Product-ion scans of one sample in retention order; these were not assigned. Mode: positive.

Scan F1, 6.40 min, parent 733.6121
* 431.147 -> 100
* 432.142 -> 21
* 664.935 -> 15
* 364.955 -> 15
* 286.073 -> 12
* 695.983 -> 12
* 715.160 -> 11
* 297.067 -> 11
* 433.147 -> 8
* 714.016 -> 8

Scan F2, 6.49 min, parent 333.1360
* 315.029 -> 100
* 316.034 -> 26
* 286.987 -> 26
* 289.017 -> 25
* 305.016 -> 25
* 288.022 -> 8
* 303.015 -> 6
* 313.125 -> 6
* 306.008 -> 6
* 314.297 -> 5

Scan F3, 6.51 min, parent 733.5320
* 431.164 -> 100
* 356.085 -> 25
* 714.124 -> 23
* 588.106 -> 19
* 715.102 -> 15
* 432.143 -> 15
* 297.035 -> 14
* 716.135 -> 13
* 695.997 -> 12
* 713.135 -> 10

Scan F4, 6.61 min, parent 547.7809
* 420.025 -> 100
* 422.027 -> 37
* 360.002 -> 27
* 421.034 -> 19
* 361.983 -> 9
* 232.921 -> 9
* 292.949 -> 7
* 460.041 -> 7
* 462.003 -> 6
* 361.009 -> 6

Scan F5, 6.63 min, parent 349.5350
* 302.998 -> 100
* 333.030 -> 78
* 331.070 -> 74
* 332.035 -> 46
* 321.031 -> 31
* 304.017 -> 25
* 330.136 -> 24
* 305.024 -> 15
* 315.156 -> 14
* 288.950 -> 12

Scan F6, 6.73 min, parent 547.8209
* 420.030 -> 100
* 422.021 -> 41
* 359.996 -> 21
* 421.028 -> 19
* 460.050 -> 10
* 362.021 -> 10
* 232.929 -> 7
* 292.974 -> 7
* 294.930 -> 5
* 275.010 -> 5

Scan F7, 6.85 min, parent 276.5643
* 259.045 -> 100
* 245.032 -> 53
* 227.027 -> 17

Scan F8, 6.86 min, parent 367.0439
* 303.002 -> 100
* 304.971 -> 53
* 275.030 -> 38
* 319.003 -> 33
* 279.037 -> 33
* 320.993 -> 24
* 303.984 -> 21
* 349.037 -> 14
* 330.981 -> 13
* 213.073 -> 12

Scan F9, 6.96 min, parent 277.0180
* 259.035 -> 100
* 245.037 -> 55
* 257.193 -> 19
* 227.009 -> 15
* 243.008 -> 13
* 239.145 -> 7
* 217.056 -> 6
* 149.065 -> 6
* 260.009 -> 5
* 241.157 -> 4

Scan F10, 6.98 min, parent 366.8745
* 318.992 -> 100
* 303.008 -> 26
* 320.023 -> 23
* 349.049 -> 14
* 321.016 -> 12
* 347.090 -> 12
* 304.972 -> 11
* 275.020 -> 11
* 332.987 -> 10
* 334.026 -> 5

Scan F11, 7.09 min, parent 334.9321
* 315.154 -> 100
* 316.104 -> 36
* 317.020 -> 24
* 288.978 -> 22
* 297.137 -> 20
* 294.061 -> 16
* 305.088 -> 16
* 290.993 -> 16
* 217.079 -> 12
* 227.069 -> 10

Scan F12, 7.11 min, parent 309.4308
* 291.161 -> 100
* 290.135 -> 57
* 155.157 -> 45
* 273.144 -> 25
* 292.117 -> 21
* 156.131 -> 20
* 135.127 -> 19
* 255.191 -> 18
* 278.057 -> 16
* 180.995 -> 14

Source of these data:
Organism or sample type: Fungi
Acquired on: amaZon X
Preparation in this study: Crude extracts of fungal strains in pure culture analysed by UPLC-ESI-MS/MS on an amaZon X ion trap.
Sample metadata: material: crude extract of pure fungal culture; method: UPLC-ESI-MS/MS, amaZon X; setting: root endosphere isolate
Title: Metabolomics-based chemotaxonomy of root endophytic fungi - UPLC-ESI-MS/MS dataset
